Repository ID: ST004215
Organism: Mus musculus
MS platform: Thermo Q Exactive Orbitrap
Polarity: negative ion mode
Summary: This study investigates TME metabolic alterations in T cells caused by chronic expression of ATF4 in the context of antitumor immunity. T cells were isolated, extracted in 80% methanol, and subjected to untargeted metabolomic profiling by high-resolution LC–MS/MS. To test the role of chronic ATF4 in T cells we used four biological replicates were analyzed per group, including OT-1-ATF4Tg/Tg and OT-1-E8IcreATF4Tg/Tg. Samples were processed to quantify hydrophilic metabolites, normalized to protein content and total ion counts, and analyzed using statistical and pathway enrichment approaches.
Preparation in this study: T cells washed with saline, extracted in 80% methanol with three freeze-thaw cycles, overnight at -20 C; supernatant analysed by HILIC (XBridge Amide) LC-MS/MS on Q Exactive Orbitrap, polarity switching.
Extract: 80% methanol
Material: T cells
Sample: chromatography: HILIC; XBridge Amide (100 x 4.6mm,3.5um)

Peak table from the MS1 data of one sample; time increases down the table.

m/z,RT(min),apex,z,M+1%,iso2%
233.154,10.70,3.9e4,-,-,-
303.083,10.70,3.4e4,-,-,-
156.030,10.70,3.2e4,-,-,-
205.963,10.70,2.5e4,-,-,-
130.091,10.72,3.6e5,-,-,-
89.047,10.72,2.8e5,-,-,-
116.105,10.72,6.1e4,-,-,-
135.895,10.72,3.3e4,-,-,-
251.989,10.72,3.2e4,-,-,-
157.070,10.72,2.7e4,-,-,-
95.025,10.75,1.0e5,-,-,-
144.030,10.75,4.8e4,-,-,-
116.106,10.75,4.4e4,-,-,-
116.078,10.75,3.2e4,-,-,-
124.051,10.75,3.0e4,-,-,-
170.057,10.75,2.8e4,-,-,-
114.020,10.78,2.9e5,-,-,-
89.113,10.78,2.8e5,-,-,-
89.002,10.78,2.6e5,-,-,-
229.023,10.78,1.3e5,-,-,-
189.005,10.78,8.4e4,-,-,-
127.040,10.78,8.3e4,-,-,-
131.041,10.78,6.7e4,-,-,-
167.023,10.78,6.2e4,-,-,-
204.979,10.78,4.1e4,-,-,-
263.100,10.78,4.0e4,-,-,-
131.006,10.78,3.2e4,-,-,-
132.973,10.78,2.7e4,-,-,-
163.080,10.78,2.7e4,-,-,-
285.081,10.81,4.7e4,-,-,-
293.176,10.81,4.1e4,-,-,-
61.020,10.81,3.1e4,-,-,-
117.078,10.81,2.5e4,-,-,-
213.049,10.84,1.8e5,-,-,-
89.034,10.84,1.1e5,-,-,-
132.043,10.84,5.4e4,-,-,-
90.031,10.84,4.3e4,-,-,-
191.020,10.84,3.4e4,-,-,-
180.042,10.84,2.6e4,-,-,-
130.094,10.86,3.5e5,-,-,-
130.095,10.86,1.6e5,-,-,-
165.019,10.86,5.8e4,-,-,-
373.100,10.86,5.3e4,-,-,-
131.204,10.86,4.3e4,-,-,-
175.061,10.86,3.9e4,-,-,-
67.344,10.86,3.7e4,-,-,-
138.029,10.86,3.0e4,-,-,-
67.343,10.86,2.7e4,-,-,-
130.888,10.86,2.3e4,-,-,-
129.933,10.89,1.6e5,-,-,-
112.937,10.89,8.5e4,-,-,-
116.204,10.89,5.9e4,-,-,-
115.941,10.89,5.8e4,-,-,-
87.045,10.89,3.6e4,-,-,-
116.078,10.92,5.4e4,-,-,-
190.051,10.92,4.6e4,-,-,-
125.044,10.92,3.9e4,-,-,-
260.112,10.92,3.5e4,-,-,-
130.082,10.95,4.4e5,-,-,-
174.088,10.95,3.8e5,-,-,-
644.032,10.95,1.7e5,-,-,-
628.059,10.95,1.5e5,1,22,-
116.067,10.95,1.3e5,-,-,-
89.015,10.95,1.2e5,-,-,-
128.030,10.95,8.1e4,-,-,-
119.031,10.95,7.6e4,-,-,-
129.051,10.95,7.0e4,-,-,-
153.030,10.95,4.0e4,-,-,-
121.025,10.95,3.2e4,-,-,-
173.004,10.95,3.0e4,-,-,-
145.051,10.98,2.6e5,-,-,-
88.988,10.98,1.7e5,-,-,-
99.006,10.98,8.9e4,-,-,-
156.001,10.98,6.5e4,-,-,-
243.098,10.98,5.4e4,-,-,-
205.073,10.98,4.7e4,-,-,-
201.088,10.98,3.7e4,-,-,-
220.971,10.98,3.1e4,-,-,-
116.929,10.98,3.1e4,-,-,-
89.113,11.00,4.6e5,-,-,-
89.016,11.00,1.3e5,-,-,-
238.892,11.00,1.1e5,-,-,-
223.020,11.00,8.8e4,-,-,-
129.210,11.00,4.7e4,-,-,-
198.113,11.00,3.9e4,-,-,-
92.928,11.00,3.2e4,-,-,-
175.072,11.00,2.4e4,-,-,-
88.849,11.03,5.4e4,-,-,-
89.201,11.03,4.3e4,-,-,-
141.193,11.03,4.2e4,-,-,-
166.064,11.03,3.3e4,-,-,-
129.095,11.03,3.1e4,-,-,-
129.777,11.03,2.8e4,-,-,-
130.400,11.03,2.4e4,-,-,-
130.070,11.06,8.6e4,-,-,-
112.015,11.06,3.2e4,-,-,-
60.993,11.06,2.9e4,-,-,-
116.057,11.06,2.7e4,-,-,-
88.936,11.09,4.4e5,-,-,-
130.082,11.09,4.2e5,-,-,-
